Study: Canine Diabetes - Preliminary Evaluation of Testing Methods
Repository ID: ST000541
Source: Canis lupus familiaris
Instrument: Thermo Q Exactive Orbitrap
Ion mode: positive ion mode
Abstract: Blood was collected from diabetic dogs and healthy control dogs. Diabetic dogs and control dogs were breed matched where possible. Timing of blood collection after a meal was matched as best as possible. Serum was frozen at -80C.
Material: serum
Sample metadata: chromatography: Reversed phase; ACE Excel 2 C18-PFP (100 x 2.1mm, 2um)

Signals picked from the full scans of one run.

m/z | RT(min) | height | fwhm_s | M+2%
285.9018 | 0.70 | 4.9e5 | 1 | -
116.0704 | 0.70 | 4.7e5 | 2 | -
207.9714 | 0.70 | 3.8e5 | 1 | -
287.8995 | 0.70 | 3.8e5 | 1 | -
162.1599 | 0.70 | 3.5e5 | 1 | -
345.8575 | 0.70 | 3.0e5 | 1 | -
146.0811 | 0.70 | 2.9e5 | 1 | -
343.8602 | 0.70 | 2.7e5 | 1 | -
70.0649 | 0.70 | 2.7e5 | 1 | -
255.0586 | 0.70 | 2.1e5 | 1 | -
229.9407 | 0.70 | 2.0e5 | 1 | -
180.0029 | 0.70 | 1.6e5 | 1 | -
250.9954 | 0.71 | 6.1e5 | 1 | -
364.9149 | 0.71 | 5.5e5 | 1 | -
380.9214 | 0.71 | 5.3e5 | 1 | -
322.9629 | 0.71 | 5.1e5 | 1 | -
316.9851 | 0.71 | 3.8e5 | 1 | -
271.0393 | 0.71 | 3.5e5 | 1 | -
328.9978 | 0.71 | 3.2e5 | 1 | -
124.8971 | 0.71 | 3.2e5 | 1 | -
221.9880 | 0.71 | 3.1e5 | 1 | -
424.8705 | 0.71 | 3.0e5 | 1 | -
422.8738 | 0.71 | 2.9e5 | 1 | -
185.9597 | 0.71 | 2.8e5 | 2 | -
172.0573 | 0.71 | 2.7e5 | 1 | -
264.9727 | 0.71 | 2.6e5 | 1 | -
482.8287 | 0.71 | 2.5e5 | 1 | -
184.1080 | 0.71 | 2.3e5 | 1 | -
115.0500 | 0.71 | 1.6e5 | 2 | -
484.8254 | 0.71 | 1.6e5 | 1 | -
306.9566 | 0.71 | 1.1e6 | 1 | -
225.0337 | 0.71 | 9.9e5 | 1 | -
207.0134 | 0.71 | 8.7e5 | 2 | -
150.0755 | 0.71 | 8.2e5 | 2 | -
366.9124 | 0.71 | 7.1e5 | 1 | -
308.9532 | 0.71 | 6.6e5 | 1 | -
350.0486 | 0.71 | 4.7e5 | 1 | -
115.0753 | 0.71 | 4.5e5 | 3 | -
429.0614 | 0.71 | 4.4e5 | 1 | -
259.0271 | 0.71 | 4.4e5 | 2 | -
408.0065 | 0.71 | 3.2e5 | 1 | -
368.9090 | 0.71 | 2.2e5 | 1 | -
210.0458 | 0.71 | 1.8e5 | 1 | -
184.0726 | 0.71 | 1.7e5 | 2 | -
359.0906 | 0.71 | 6.1e5 | 1 | -
271.0771 | 0.71 | 5.9e5 | 1 | -
214.0558 | 0.71 | 5.7e5 | 1 | -
371.1025 | 0.71 | 4.5e5 | 1 | -
205.0674 | 0.71 | 4.3e5 | 2 | -
316.0542 | 0.71 | 3.9e5 | 1 | -
338.0349 | 0.71 | 3.2e5 | 1 | -
167.0214 | 0.71 | 2.6e5 | 3 | -
417.0489 | 0.71 | 2.2e5 | 1 | -
101.0708 | 0.72 | 1.1e6 | 3 | -
187.0298 | 0.72 | 5.5e5 | 3 | -
337.1083 | 0.72 | 5.4e5 | 1 | -
186.0350 | 0.72 | 4.2e5 | 3 | -
244.0784 | 0.72 | 4.0e5 | 2 | -
202.7484 | 0.72 | 2.6e5 | 2 | -
203.3518 | 0.72 | 2.1e5 | 1 | -
116.0525 | 0.72 | 1.8e5 | 1 | -
355.1531 | 0.72 | 1.6e5 | 1 | -
114.5621 | 0.72 | 4.3e5 | 1 | -
134.0446 | 0.72 | 2.7e5 | 2 | -
215.0687 | 0.72 | 2.4e5 | 1 | -
88.0392 | 0.72 | 2.4e5 | 2 | -
225.1202 | 0.72 | 2.2e5 | 1 | -
125.0958 | 0.72 | 1.8e5 | 2 | -
168.8281 | 0.72 | 1.7e5 | 1 | -
338.1417 | 0.72 | 1.6e5 | 1 | -
74.0600 | 0.72 | 1.2e6 | 3 | -
109.0283 | 0.72 | 9.3e5 | 2 | -
265.0686 | 0.72 | 7.4e5 | 2 | -
204.0859 | 0.72 | 5.5e5 | 2 | -
342.1382 | 0.72 | 5.1e5 | 2 | -
349.1211 | 0.72 | 4.1e5 | 2 | -
133.0683 | 0.73 | 8.4e5 | 2 | 8
96.0674 | 0.73 | 5.2e5 | 2 | -
115.0388 | 0.73 | 4.2e5 | 2 | -
168.0653 | 0.73 | 2.6e5 | 1 | -
206.1238 | 0.73 | 2.5e5 | 1 | -
247.0592 | 0.73 | 1.9e5 | 2 | -
413.0824 | 0.73 | 1.9e5 | 1 | -
129.0657 | 0.73 | 1.6e5 | 2 | -
153.0344 | 0.73 | 4.2e5 | 2 | -
81.0443 | 0.73 | 2.6e5 | 2 | -
210.0868 | 0.73 | 1.8e5 | 1 | -
290.0745 | 0.73 | 3.3e5 | 2 | -
81.0335 | 0.73 | 2.0e5 | 2 | -
289.0909 | 0.73 | 1.6e5 | 2 | -
343.1224 | 0.73 | 1.6e5 | 2 | -
86.0600 | 0.73 | 2.1e5 | 5 | -
263.0723 | 0.73 | 2.0e5 | 2 | -
106.0862 | 0.73 | 1.9e5 | 2 | -
103.0582 | 0.73 | 1.8e5 | 2 | -
153.0754 | 0.73 | 1.7e5 | 1 | -
390.1045 | 0.74 | 8.2e5 | 1 | -
174.0188 | 0.74 | 8.1e5 | 1 | -
357.1060 | 0.74 | 3.0e5 | 2 | -
407.0744 | 0.74 | 1.9e5 | 1 | -
